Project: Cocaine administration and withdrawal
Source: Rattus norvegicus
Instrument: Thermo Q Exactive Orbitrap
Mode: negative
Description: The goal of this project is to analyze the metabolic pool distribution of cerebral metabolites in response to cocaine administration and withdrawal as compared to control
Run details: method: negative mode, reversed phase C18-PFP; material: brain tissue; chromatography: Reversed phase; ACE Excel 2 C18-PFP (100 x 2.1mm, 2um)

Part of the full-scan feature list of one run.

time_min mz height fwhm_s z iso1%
4.74 206.9 6.5e3 6 - -
4.75 395.2 9.0e3 3 - -
4.75 272.8 7.9e3 14 - -
4.75 401.0 6.7e3 8 - -
4.76 356.7 1.2e4 10 - -
4.76 301.2 1.2e4 3 1 25
4.78 425.1 1.6e4 2 1 33
4.79 356.2 1.9e4 2 - -
4.79 303.1 1.4e4 2 - -
4.79 320.2 7.1e3 3 - -
4.79 193.1 6.5e3 2 - -
4.80 250.8 1.4e4 8 - -
4.80 281.2 1.0e4 2 - -
4.80 362.9 9.2e3 1 - -
4.80 309.2 6.8e3 3 - -
4.80 359.3 2.5e4 2 1 27
4.80 502.3 1.3e4 2 - -
4.80 354.9 9.8e3 2 - -
4.81 374.3 3.8e4 2 1 26
4.81 227.2 1.9e4 2 - -
4.81 384.0 1.5e4 2 1 34
4.81 348.1 9.7e3 2 - -
4.81 350.2 6.9e3 2 - -
4.81 466.0 6.7e3 3 - -
4.82 861.6 8.6e3 4 - -
4.82 507.0 6.7e3 3 - -
4.83 317.2 1.7e4 2 1 31
4.83 402.3 1.2e4 8 - -
4.83 209.1 9.8e3 2 - -
4.83 477.3 9.0e3 2 - -
4.83 527.4 7.4e3 5 - -
4.83 294.1 6.9e3 3 - -
4.83 406.3 1.3e4 2 - -
4.83 405.3 7.6e3 2 - -
4.83 415.1 6.8e3 3 - -
4.83 269.3 6.7e3 4 - -
4.84 345.5 3.5e4 2 - -
4.84 344.5 2.7e4 2 - -
4.84 343.5 1.8e4 3 - -
4.84 342.4 1.1e4 3 - -
4.84 859.6 1.0e4 2 - -
4.84 228.7 9.5e3 3 - -
4.84 260.1 7.9e3 2 - -
4.84 172.2 7.1e3 1 - -
4.85 999.8 4.6e4 2 - -
4.85 857.4 3.0e4 3 - -
4.85 367.3 7.4e3 2 - -
4.86 857.0 1.2e4 3 - -
4.87 335.2 2.9e4 2 1 24
4.87 213.1 2.9e4 3 1 14
4.87 693.5 1.8e4 1 1 39
4.87 419.0 1.3e4 3 - -
4.87 453.3 1.1e4 2 - -
4.87 325.3 1.0e4 2 - -
4.87 441.3 6.5e3 2 - -
4.87 337.4 2.0e4 2 - -
4.87 239.2 8.6e3 2 - -
4.88 455.3 4.6e4 2 1 31
4.88 287.2 2.7e4 3 1 26
4.88 431.4 1.1e4 2 1 36
4.88 477.3 1.0e4 3 - -
4.89 394.3 1.6e4 3 - -
4.89 180.3 7.4e3 4 - -
4.90 397.3 4.9e4 2 1 26
4.90 357.0 1.4e4 3 - -
4.90 481.1 1.2e4 3 - -
4.90 947.6 1.0e4 2 - -
4.90 520.4 9.6e3 3 1 28
4.90 491.4 9.3e3 2 - -
4.90 395.3 8.5e3 3 - -
4.90 298.3 7.1e3 9 - -
4.90 228.4 6.5e3 10 - -
4.90 381.2 4.9e4 1 1 31
4.90 329.3 2.0e4 2 - -
4.90 303.0 1.9e4 2 - -
4.90 228.9 1.7e4 24 - -
4.90 446.2 1.3e4 3 - -
4.90 223.1 1.0e4 2 - -
4.90 407.2 8.5e3 2 - -
4.90 508.5 8.3e3 5 1 44
4.90 448.3 7.7e3 7 - -
4.90 482.2 7.7e3 3 - -
4.90 635.2 7.6e3 2 - -
4.90 588.0 7.3e3 4 - -
4.90 379.2 6.9e3 6 - -
4.91 242.2 5.7e4 3 - -
4.91 215.1 5.2e4 2 1 11
4.91 380.1 2.9e4 2 - -
4.91 236.1 2.8e4 2 1 26
4.91 187.3 2.3e4 2 - -
4.91 281.2 1.3e4 2 - -
4.91 195.1 1.2e4 2 - -
4.91 257.2 1.1e4 2 - -
4.91 235.3 1.0e4 2 - -
4.91 959.1 8.6e3 3 1 69
4.91 307.2 8.6e3 2 - -
4.91 434.3 7.7e3 8 - -
4.92 311.3 2.3e4 6 1 34
4.92 260.1 2.1e4 3 1 23
4.92 978.9 1.4e4 3 - -
4.92 433.3 1.0e4 2 - -
4.92 483.2 8.3e3 3 - -
4.93 171.1 4.9e4 2 1 12
4.93 297.2 2.2e4 2 - -
4.93 535.5 1.5e4 3 - -
4.93 227.2 1.2e4 2 - -
4.93 183.1 1.0e4 4 - -
4.93 391.0 7.6e3 3 - -
4.93 565.3 7.3e3 3 - -
4.94 376.3 3.6e4 2 1 40
4.94 848.2 1.0e4 4 1 35
4.94 299.2 7.5e3 2 - -
4.94 335.2 1.6e4 4 - -
4.94 488.1 9.3e3 2 - -
4.95 250.2 2.0e4 2 - -
4.95 253.2 1.8e4 2 1 20
4.95 371.2 9.0e3 4 - -
4.95 982.0 8.1e3 2 - -
4.96 267.2 4.7e4 2 - -
4.96 420.4 7.0e3 2 - -
4.97 319.3 2.0e4 2 1 30
4.97 339.3 1.8e4 2 - -
4.97 207.1 1.2e4 2 - -
4.98 449.2 3.0e4 1 1 28
4.98 399.2 1.5e4 2 - -
4.98 309.2 1.4e4 3 - -
4.98 429.3 1.1e4 2 - -
4.98 203.1 1.1e4 2 - -
4.98 382.1 8.3e3 2 - -
4.98 457.4 7.1e3 2 - -
4.98 400.3 1.7e4 3 - -
4.99 497.2 4.4e4 3 1 30
4.99 248.2 2.5e4 3 - -
4.99 325.3 2.4e4 3 - -
4.99 519.3 2.2e4 3 1 34
4.99 536.4 2.1e4 2 - -
4.99 602.1 1.8e4 2 - -
4.99 277.2 1.1e4 2 - -
4.99 474.3 6.8e3 3 - -
5.00 422.2 5.8e4 2 - -
5.00 195.2 2.4e4 2 - -
5.00 432.3 8.6e3 2 - -
5.00 625.1 7.6e3 3 - -
5.00 584.4 6.7e3 1 - -
5.00 464.4 2.9e4 2 1 42
5.00 343.4 2.1e4 3 - -
5.00 268.2 8.7e3 6 - -
5.00 702.8 7.7e3 3 - -
5.00 504.5 7.4e3 4 - -
5.00 961.3 7.3e3 6 - -
5.00 979.4 6.9e3 3 1 72
5.01 943.4 2.4e4 2 - -
5.01 859.7 1.6e4 3 - -
5.01 597.0 1.5e4 3 - -
5.01 355.1 1.3e4 2 - -
5.01 904.3 1.2e4 2 - -
5.01 344.3 1.1e4 4 - -
5.01 490.5 1.0e4 3 - -
5.01 383.2 7.9e3 3 - -
5.01 945.2 7.3e3 7 - -
5.01 574.5 7.0e3 3 - -
5.01 919.4 6.9e3 2 - -
5.02 815.4 4.3e4 2 - -
5.02 257.2 4.1e4 2 1 19
5.02 539.0 3.1e4 2 1 33
5.02 453.2 2.5e4 2 1 25
5.02 292.1 2.5e4 2 - -
5.02 429.4 2.3e4 2 - -
5.02 313.3 2.3e4 5 - -
5.02 239.1 2.1e4 3 - -
5.02 513.2 1.9e4 2 - -
5.02 903.2 1.2e4 3 - -
5.02 265.3 1.2e4 3 - -
5.02 839.8 1.2e4 3 - -
5.02 618.9 1.2e4 3 - -
5.02 505.2 9.5e3 2 - -
5.02 553.0 9.3e3 3 1 50
5.02 368.3 8.4e3 3 - -
5.02 942.8 7.6e3 3 - -
5.02 467.3 7.2e3 6 - -
5.02 506.2 6.7e3 4 - -
5.02 922.2 6.5e3 3 - -
5.02 447.2 4.3e4 2 1 24
5.02 211.1 2.8e4 2 1 16
5.02 215.2 2.6e4 2 - -
5.02 532.4 1.2e4 3 - -
5.02 217.2 1.1e4 2 - -
5.02 629.4 7.5e3 8 - -
5.02 549.4 7.1e3 7 - -
5.03 267.2 5.5e4 4 - -
5.03 316.2 4.5e4 3 - -
5.03 341.4 3.5e4 2 1 26
5.03 995.5 1.3e4 4 - -
5.03 904.9 9.2e3 5 - -
5.03 531.4 9.1e3 4 - -
5.03 440.4 7.8e3 5 - -
5.03 471.3 6.7e3 3 - -
5.04 235.2 3.0e4 3 - -
5.04 227.2 2.8e4 2 - -
5.04 298.9 2.7e4 2 1 29
5.04 449.2 2.6e4 2 - -
5.04 195.0 2.1e4 2 - -
5.04 228.4 1.1e4 4 - -
5.04 425.3 8.9e3 3 - -
5.04 286.1 7.5e3 3 - -
5.04 941.4 7.2e3 3 - -
5.04 955.0 6.6e3 3 1 59
5.05 607.4 2.0e4 3 - -
5.05 250.7 1.0e4 5 - -
5.05 637.3 9.0e3 1 - -
5.05 266.3 7.3e3 7 - -
5.05 326.2 6.7e3 9 - -
5.05 835.0 6.4e3 5 - -
5.06 353.3 9.6e3 6 - -
5.06 772.1 8.5e3 2 - -
5.06 620.2 6.7e3 12 - -
5.06 481.4 6.6e3 3 - -
5.06 293.3 5.1e4 3 1 18
5.06 352.8 1.5e4 3 - -
5.06 205.1 9.2e3 3 - -
5.06 284.3 7.8e3 2 - -
5.06 950.9 6.8e3 3 - -
5.07 115.0 1.3e4 85 - -
5.07 206.3 1.3e4 2 - -
5.07 922.9 1.2e4 5 - -
5.07 920.5 8.0e3 2 - -
5.07 560.3 6.5e3 5 - -
5.08 194.1 4.2e4 2 - -
5.08 413.2 1.8e4 2 - -
5.08 657.2 1.6e4 2 - -
5.08 934.3 1.1e4 3 - -
5.08 149.1 1.0e4 2 - -
5.08 939.9 9.5e3 3 - -
5.08 440.9 8.9e3 3 - -
5.08 286.6 8.0e3 3 - -
5.08 503.4 7.3e3 5 - -
5.08 405.2 6.7e3 3 - -
5.08 462.9 3.2e4 2 - -
5.08 185.1 2.7e4 4 1 22
5.08 361.1 1.8e4 4 - -
5.08 385.2 1.3e4 2 - -
5.08 524.5 1.2e4 2 - -
5.08 370.5 1.1e4 3 - -
5.08 516.5 9.9e3 2 - -
5.08 419.1 9.7e3 5 - -
5.08 495.3 8.0e3 3 - -
5.08 460.3 8.0e3 5 - -
5.08 643.3 8.0e3 3 - -
5.08 633.1 7.6e3 4 - -
5.08 621.3 7.0e3 4 - -
5.08 909.9 6.7e3 6 - -
5.08 541.4 6.6e3 5 - -
5.09 209.1 3.1e4 2 1 14
5.09 517.3 1.6e4 2 1 39
5.09 946.1 1.4e4 2 - -
5.09 357.2 8.7e3 3 - -
5.09 656.3 7.6e3 1 - -
5.09 348.4 7.6e3 6 - -
5.09 780.4 6.5e3 2 - -
5.10 479.3 1.4e4 2 - -
5.10 412.4 1.4e4 2 - -
5.10 562.8 7.8e3 3 - -
5.10 736.0 7.6e3 4 1 63
5.10 347.3 6.6e3 2 - -
5.10 265.2 2.2e4 2 - -
5.10 382.3 1.4e4 2 - -
5.10 430.2 1.3e4 2 - -
5.10 648.7 7.1e3 5 - -
5.11 315.2 3.8e4 2 - -
5.11 900.4 1.1e4 4 - -
5.11 784.8 1.0e4 5 - -
5.12 301.1 3.0e4 3 1 21
5.12 463.3 2.1e4 3 1 42
5.12 611.4 1.2e4 3 - -
5.12 292.4 1.1e4 1 - -
5.12 810.0 8.7e3 3 - -
5.12 509.4 8.5e3 6 1 29
5.12 725.2 8.4e3 3 - -
5.12 925.7 7.6e3 4 - -
5.12 486.8 6.8e3 4 - -
5.13 329.3 3.2e4 2 - -
5.13 335.2 1.6e4 2 - -
5.13 764.2 1.2e4 2 1 51
5.13 703.2 1.1e4 2 - -
5.13 897.4 6.5e3 3 - -
5.13 337.2 4.1e4 2 - -
5.13 498.3 2.4e4 2 - -
5.13 288.1 1.8e4 2 - -
5.13 233.2 1.8e4 2 - -
5.13 499.3 1.3e4 3 - -
5.13 336.2 9.4e3 2 - -
5.13 588.4 9.4e3 7 - -
5.13 796.8 8.8e3 5 - -
5.13 723.3 8.4e3 2 - -
5.13 997.4 7.6e3 2 1 70
5.13 173.1 6.9e3 7 - -
5.14 679.3 4.1e4 2 1 34
5.14 740.4 2.2e4 2 1 44
5.14 673.2 1.0e4 3 - -
5.14 715.2 9.5e3 2 - -
5.14 738.1 7.7e3 4 - -
5.15 448.4 4.7e4 2 1 35
5.15 304.3 2.3e4 2 - -
5.15 479.4 1.5e4 2 - -
5.15 408.4 1.3e4 2 - -
5.15 305.3 1.1e4 2 - -
5.15 742.2 9.3e3 4 - -
5.15 161.1 9.0e3 2 - -
5.15 284.7 8.7e3 5 - -
5.15 513.2 8.5e3 3 - -
5.15 800.4 8.2e3 2 - -
5.15 728.3 7.2e3 2 - -
5.15 436.5 6.5e3 6 - -
5.15 457.4 3.8e4 2 - -
5.15 235.2 2.7e4 2 - -
5.15 402.3 2.3e4 2 - -
5.15 401.5 1.2e4 2 - -
5.15 375.2 9.6e3 8 - -
5.15 768.0 9.6e3 1 1 54
5.15 949.2 7.9e3 2 - -
5.15 437.1 7.5e3 6 - -
5.15 765.5 7.0e3 4 - -
5.16 319.3 5.5e4 3 - -
5.16 320.2 2.2e4 2 - -
5.16 939.2 2.0e4 2 - -
5.16 475.2 1.7e4 2 - -
5.16 429.8 1.3e4 3 - -
5.16 460.3 1.3e4 4 - -
5.16 967.2 1.2e4 3 - -
5.16 748.7 1.1e4 2 - -
5.16 502.6 8.0e3 2 - -
5.16 586.5 7.7e3 3 - -
5.16 729.3 7.4e3 4 - -
5.16 862.8 6.8e3 4 - -
5.16 203.1 4.0e4 2 - -
5.16 398.2 3.8e4 1 - -
5.16 472.0 2.9e4 3 - -
5.16 989.4 2.4e4 3 - -
5.16 344.3 1.7e4 3 - -
5.16 889.5 1.6e4 4 - -
5.16 540.7 1.6e4 2 - -
5.16 257.1 1.5e4 2 - -
5.16 831.8 1.3e4 2 - -
5.16 551.4 1.2e4 2 - -
5.16 747.7 1.1e4 2 - -
5.16 367.2 1.1e4 2 - -
5.16 357.4 1.1e4 3 - -
5.16 515.2 1.1e4 3 - -
5.16 591.4 1.0e4 3 - -
5.16 950.6 9.6e3 3 - -
5.16 189.0 9.6e3 4 - -
5.16 395.4 9.6e3 5 - -
5.16 721.0 9.5e3 3 - -
5.16 688.1 9.4e3 3 - -
5.16 931.1 9.2e3 3 - -
5.16 580.3 9.0e3 4 - -
5.16 554.9 8.5e3 2 - -
5.16 977.1 8.0e3 2 - -
5.16 505.4 8.0e3 4 - -
5.16 859.7 7.7e3 4 - -
5.16 469.4 7.6e3 3 - -
5.16 489.3 6.9e3 2 - -
5.16 845.1 6.8e3 3 - -
5.17 283.3 4.6e4 3 - -
5.17 766.3 2.6e4 2 - -
5.17 245.0 2.5e4 2 - -
5.17 399.2 2.0e4 4 - -
5.17 363.0 1.6e4 2 - -
5.17 445.5 1.3e4 3 - -
5.17 422.2 1.2e4 2 - -
5.17 810.6 1.1e4 5 - -
5.17 761.5 1.0e4 2 - -
5.17 913.3 9.9e3 4 - -
5.17 423.3 9.5e3 7 - -
5.17 618.4 9.2e3 3 - -
5.17 151.1 8.8e3 4 - -
5.17 781.2 8.6e3 4 - -
5.17 906.3 8.5e3 3 - -
5.17 628.3 8.2e3 6 - -
5.17 910.5 7.9e3 2 - -
5.17 614.3 7.2e3 2 - -
5.17 354.3 7.2e3 3 - -
5.17 645.5 6.8e3 2 - -
5.17 613.4 6.6e3 5 - -
5.18 705.2 3.5e4 3 1 26
5.18 384.3 2.0e4 3 - -
5.18 727.2 1.6e4 2 - -
5.18 342.4 9.7e3 3 - -
5.18 527.4 8.1e3 5 - -
5.18 789.4 6.6e3 3 - -
5.18 263.2 4.4e4 2 1 23
5.18 887.3 1.6e4 4 - -
5.18 941.5 1.2e4 2 - -
5.18 751.4 1.0e4 2 - -
5.18 280.4 9.0e3 4 - -
5.18 904.4 8.5e3 3 - -
5.18 606.4 8.2e3 2 - -
5.18 362.2 7.2e3 7 - -
5.19 285.3 4.8e4 2 - -
5.19 291.3 3.4e4 2 - -
